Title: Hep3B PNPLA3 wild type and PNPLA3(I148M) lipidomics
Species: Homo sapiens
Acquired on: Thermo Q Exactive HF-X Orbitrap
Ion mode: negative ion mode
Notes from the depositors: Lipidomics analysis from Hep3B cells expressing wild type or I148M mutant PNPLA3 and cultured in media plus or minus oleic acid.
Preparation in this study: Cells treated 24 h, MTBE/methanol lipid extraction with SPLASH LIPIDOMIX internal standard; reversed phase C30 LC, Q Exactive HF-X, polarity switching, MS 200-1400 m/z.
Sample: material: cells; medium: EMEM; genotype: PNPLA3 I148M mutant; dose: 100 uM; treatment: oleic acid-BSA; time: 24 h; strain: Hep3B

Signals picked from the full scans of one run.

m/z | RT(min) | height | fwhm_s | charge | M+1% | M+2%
727.600 | 23.32 | 1.2e5 | 152 | 1 | 55 | -
456.414 | 23.32 | 4.5e4 | 18 | - | - | -
711.654 | 23.32 | 4.0e4 | 70 | - | - | -
810.910 | 23.32 | 3.9e4 | 59 | - | - | -
204.041 | 23.32 | 3.6e4 | 80 | - | - | -
541.464 | 23.33 | 6.1e4 | 43 | - | - | -
560.443 | 23.33 | 4.0e4 | 7 | - | - | -
367.960 | 23.33 | 3.7e4 | 20 | - | - | -
701.584 | 23.35 | 3.3e5 | 180 | - | - | -
495.478 | 23.35 | 3.2e5 | 49 | 1 | 34 | -
241.996 | 23.35 | 1.5e5 | 6 | 2 | 19 | -
498.153 | 23.35 | 8.5e4 | 7 | - | - | -
297.153 | 23.35 | 7.4e4 | 194 | - | - | -
242.994 | 23.35 | 7.2e4 | 7 | - | - | -
295.951 | 23.35 | 6.6e4 | 8 | - | - | -
248.948 | 23.35 | 6.6e4 | 18 | - | - | -
348.954 | 23.35 | 6.2e4 | 18 | - | - | -
803.823 | 23.35 | 5.3e4 | 5 | - | - | -
248.941 | 23.35 | 5.3e4 | 8 | - | - | -
705.713 | 23.35 | 5.2e4 | 7 | - | - | -
280.898 | 23.35 | 4.9e4 | 11 | - | - | -
392.956 | 23.35 | 4.6e4 | 13 | - | - | -
401.925 | 23.35 | 4.3e4 | 21 | - | - | -
608.607 | 23.35 | 4.2e4 | 24 | - | - | -
229.108 | 23.35 | 4.1e4 | 8 | - | - | -
643.534 | 23.35 | 3.9e4 | 11 | - | - | -
595.568 | 23.35 | 3.8e4 | 12 | - | - | -
525.490 | 23.35 | 3.7e4 | 10 | - | - | -
439.415 | 23.36 | 3.0e5 | 192 | 1 | 35 | -
468.450 | 23.36 | 1.3e5 | 18 | 1 | 23 | -
455.410 | 23.36 | 9.5e4 | 58 | - | - | -
566.560 | 23.36 | 8.8e4 | 8 | - | - | -
426.403 | 23.36 | 7.9e4 | 12 | - | - | -
249.033 | 23.36 | 7.6e4 | 32 | - | - | -
383.353 | 23.36 | 6.6e4 | 21 | - | - | -
296.893 | 23.36 | 6.5e4 | 7 | - | - | -
646.856 | 23.36 | 6.1e4 | 16 | - | - | -
594.591 | 23.36 | 6.0e4 | 7 | - | - | -
539.505 | 23.36 | 5.9e4 | 14 | - | - | -
521.494 | 23.36 | 4.8e4 | 10 | - | - | -
650.654 | 23.36 | 4.0e4 | 39 | - | - | -
719.729 | 23.36 | 3.9e4 | 14 | - | - | -
831.854 | 23.36 | 3.9e4 | 15 | - | - | -
441.395 | 23.36 | 3.9e4 | 31 | - | - | -
248.984 | 23.36 | 3.6e4 | 12 | - | - | -
248.887 | 23.38 | 8.0e4 | 16 | - | - | -
214.484 | 23.38 | 7.4e4 | 18 | - | - | -
204.970 | 23.38 | 7.0e4 | 9 | - | - | -
691.697 | 23.38 | 5.2e4 | 10 | - | - | -
355.322 | 23.38 | 4.2e4 | 17 | - | - | -
709.646 | 23.39 | 2.7e5 | 184 | 1 | 53 | -
397.369 | 23.39 | 1.8e5 | 172 | - | - | -
713.620 | 23.39 | 1.8e5 | 155 | 1 | 59 | -
538.528 | 23.39 | 9.5e4 | 17 | - | - | -
610.561 | 23.39 | 8.9e4 | 145 | - | - | -
724.873 | 23.39 | 7.5e4 | 38 | - | - | -
681.615 | 23.39 | 5.6e4 | 93 | - | - | -
758.650 | 23.39 | 5.2e4 | 100 | - | - | -
1030.875 | 23.39 | 4.3e4 | 14 | - | - | -
248.980 | 23.39 | 3.7e4 | 22 | - | - | -
497.439 | 23.41 | 4.4e4 | 113 | - | - | -
566.902 | 23.41 | 3.9e4 | 17 | - | - | -
1008.902 | 23.41 | 3.9e4 | 22 | - | - | -
485.420 | 23.42 | 1.2e5 | 163 | - | - | -
741.569 | 23.42 | 4.5e4 | 53 | - | - | -
297.059 | 23.44 | 4.1e4 | 148 | - | - | -
214.480 | 23.47 | 5.6e4 | 4 | - | - | -
770.574 | 23.51 | 7.9e4 | 94 | - | - | -
556.502 | 23.53 | 1.5e5 | 164 | - | - | -
513.452 | 23.55 | 1.1e5 | 158 | - | - | -
757.646 | 23.55 | 8.1e4 | 152 | - | - | -
668.626 | 23.55 | 5.3e4 | 68 | - | - | -
1013.878 | 23.55 | 3.7e4 | 62 | - | - | -
742.922 | 23.61 | 4.7e4 | 180 | - | - | -
625.578 | 23.61 | 3.7e4 | 28 | - | - | -
640.595 | 23.62 | 7.3e4 | 99 | - | - | -
1097.859 | 23.62 | 4.3e4 | 56 | - | - | -
570.518 | 23.62 | 3.8e4 | 22 | - | - | -
693.652 | 23.64 | 3.9e4 | 51 | - | - | -
609.558 | 23.67 | 1.5e5 | 191 | - | - | -
740.847 | 23.67 | 4.2e4 | 54 | - | - | -
723.686 | 23.69 | 6.0e4 | 52 | - | - | -
542.486 | 23.69 | 5.1e4 | 84 | - | - | -
553.502 | 23.69 | 4.3e4 | 162 | - | - | -
796.591 | 23.69 | 3.8e4 | 23 | - | - | -
482.336 | 23.69 | 3.6e4 | 50 | - | - | -
1018.840 | 23.73 | 5.0e4 | 18 | - | - | -
249.035 | 23.74 | 4.0e4 | 24 | - | - | -
525.471 | 23.78 | 5.2e4 | 58 | - | - | -
1141.843 | 23.78 | 4.6e4 | 52 | - | - | -
214.484 | 23.81 | 6.6e4 | 13 | - | - | -
677.544 | 23.81 | 6.4e4 | 97 | 1 | 47 | -
703.591 | 23.82 | 5.2e4 | 79 | - | - | -
629.443 | 23.91 | 5.3e4 | 49 | - | - | -
691.697 | 23.93 | 3.7e4 | 29 | - | - | -
201.940 | 23.93 | 3.7e4 | 15 | - | - | -
695.655 | 23.94 | 7.5e4 | 158 | - | - | -
486.423 | 23.96 | 4.9e4 | 85 | - | - | -
469.426 | 23.96 | 4.8e4 | 26 | - | - | -
299.259 | 23.96 | 4.1e4 | 98 | - | - | -
653.609 | 23.96 | 4.0e4 | 20 | - | - | -
1027.866 | 23.97 | 3.1e5 | 192 | - | - | -
748.619 | 23.99 | 8.0e4 | 161 | - | - | -
569.515 | 23.99 | 7.5e4 | 156 | - | - | -
248.945 | 23.99 | 6.3e4 | 25 | - | - | -
497.458 | 23.99 | 3.9e4 | 45 | - | - | -
1011.871 | 24.00 | 1.1e5 | 172 | - | - | -
249.031 | 24.02 | 5.1e4 | 50 | - | - | -
465.431 | 24.02 | 4.4e4 | 19 | - | - | -
248.948 | 24.02 | 4.2e4 | 10 | - | - | -
702.587 | 24.04 | 1.6e5 | 152 | - | - | -
612.565 | 24.04 | 1.0e5 | 97 | 1 | 32 | -
685.506 | 24.04 | 6.4e4 | 39 | - | - | -
248.886 | 24.04 | 4.4e4 | 32 | - | - | -
747.617 | 24.05 | 3.3e5 | 192 | - | - | -
528.470 | 24.05 | 1.9e5 | 164 | - | - | -
210.916 | 24.07 | 4.5e4 | 8 | - | - | -
239.129 | 24.07 | 3.7e4 | 66 | - | - | -
621.475 | 24.08 | 3.7e4 | 97 | - | - | -
1028.869 | 24.10 | 2.2e5 | 192 | - | - | -
471.387 | 24.10 | 4.8e4 | 26 | - | - | -
687.485 | 24.10 | 3.7e4 | 15 | - | - | -
627.539 | 24.10 | 3.7e4 | 39 | - | - | -
458.391 | 24.10 | 3.6e4 | 44 | - | - | -
795.588 | 24.11 | 5.4e4 | 94 | - | - | -
723.626 | 24.13 | 4.7e4 | 98 | - | - | -
280.898 | 24.14 | 3.6e4 | 16 | - | - | -
514.454 | 24.16 | 5.3e4 | 30 | - | - | -
793.629 | 24.19 | 2.8e5 | 97 | - | - | -
823.623 | 24.19 | 4.5e4 | 58 | - | - | -
658.478 | 24.19 | 3.6e4 | 68 | - | - | -
499.418 | 24.20 | 4.2e4 | 177 | - | - | -
764.608 | 24.22 | 4.4e4 | 37 | - | - | -
1079.858 | 24.23 | 5.2e4 | 48 | 1 | 71 | -
1017.837 | 24.23 | 5.0e4 | 80 | - | - | -
795.635 | 24.23 | 4.6e4 | 52 | - | - | -
738.583 | 24.25 | 7.0e4 | 24 | - | - | -
816.607 | 24.28 | 3.8e4 | 58 | - | - | -
584.534 | 24.29 | 1.3e5 | 156 | - | - | -
724.689 | 24.29 | 4.4e4 | 70 | - | - | -
782.611 | 24.32 | 4.3e4 | 21 | - | - | -
726.645 | 24.34 | 2.9e5 | 192 | - | - | -
611.562 | 24.34 | 2.1e5 | 164 | - | - | -
500.439 | 24.34 | 1.3e5 | 164 | - | - | -
778.637 | 24.34 | 6.0e4 | 67 | - | - | -
248.948 | 24.34 | 4.6e4 | 8 | - | - | -
667.625 | 24.35 | 1.1e5 | 153 | - | - | -
248.888 | 24.37 | 5.1e4 | 14 | - | - | -
557.503 | 24.37 | 3.9e4 | 43 | - | - | -
462.323 | 24.38 | 6.7e4 | 162 | 1 | 34 | -
364.880 | 24.38 | 3.7e4 | 50 | - | - | -
639.594 | 24.40 | 1.3e5 | 163 | - | - | -
585.534 | 24.40 | 3.6e4 | 32 | - | - | -
769.570 | 24.41 | 1.4e5 | 98 | - | - | -
812.585 | 24.41 | 5.8e4 | 59 | - | - | -
696.658 | 24.41 | 4.9e4 | 144 | - | - | -
249.034 | 24.43 | 4.7e4 | 8 | - | - | -
1142.846 | 24.43 | 4.0e4 | 34 | - | - | -
239.129 | 24.43 | 3.9e4 | 11 | - | - | -
861.592 | 24.49 | 1.0e5 | 93 | - | - | -
1096.857 | 24.50 | 8.8e4 | 57 | - | - | -
735.582 | 24.53 | 3.1e5 | 163 | 1 | 52 | -
763.604 | 24.55 | 1.2e5 | 97 | - | - | -
214.484 | 24.55 | 6.3e4 | 31 | - | - | -
410.951 | 24.55 | 3.8e4 | 4 | - | - | -
860.590 | 24.56 | 2.6e5 | 97 | - | - | -
719.587 | 24.56 | 1.4e5 | 97 | - | - | -
715.613 | 24.56 | 9.2e4 | 96 | - | - | -
569.495 | 24.56 | 4.0e4 | 10 | - | - | -
248.945 | 24.58 | 5.2e4 | 18 | - | - | -
243.160 | 24.58 | 4.0e4 | 24 | - | - | -
330.036 | 24.58 | 3.7e4 | 8 | - | - | -
529.472 | 24.59 | 5.5e4 | 25 | - | - | -
249.032 | 24.59 | 4.6e4 | 25 | - | - | -
823.623 | 24.59 | 3.9e4 | 24 | - | - | -
816.607 | 24.59 | 3.8e4 | 31 | - | - | -
214.479 | 24.61 | 7.4e4 | 33 | - | - | -
585.535 | 24.61 | 3.8e4 | 5 | - | - | -
811.582 | 24.62 | 1.0e5 | 97 | - | - | -
649.512 | 24.64 | 7.4e4 | 20 | - | - | -
845.597 | 24.64 | 5.8e4 | 64 | - | - | -
830.593 | 24.64 | 5.1e4 | 33 | - | - | -
457.388 | 24.65 | 7.4e4 | 187 | - | - | -
796.591 | 24.65 | 4.2e4 | 10 | - | - | -
840.621 | 24.67 | 6.9e4 | 94 | - | - | -
815.604 | 24.68 | 1.7e5 | 97 | - | - | -
625.578 | 24.71 | 4.3e4 | 52 | - | - | -
1044.857 | 24.71 | 3.7e4 | 6 | 1 | 67 | -
597.546 | 24.72 | 5.4e4 | 60 | - | - | -
751.717 | 24.74 | 4.9e4 | 44 | - | - | -
1095.853 | 24.75 | 1.3e5 | 98 | - | - | -
777.634 | 24.75 | 1.2e5 | 96 | - | - | -
221.154 | 24.75 | 3.5e4 | 33 | - | - | -
599.508 | 24.77 | 4.2e4 | 31 | - | - | -
407.169 | 24.79 | 4.6e4 | 25 | - | - | -
227.092 | 24.80 | 4.9e4 | 18 | - | - | -
741.569 | 24.80 | 3.8e4 | 39 | - | - | -
688.957 | 24.80 | 3.7e4 | 54 | - | - | -
737.580 | 24.82 | 1.2e5 | 157 | - | - | -
781.608 | 24.82 | 5.9e4 | 89 | - | - | -
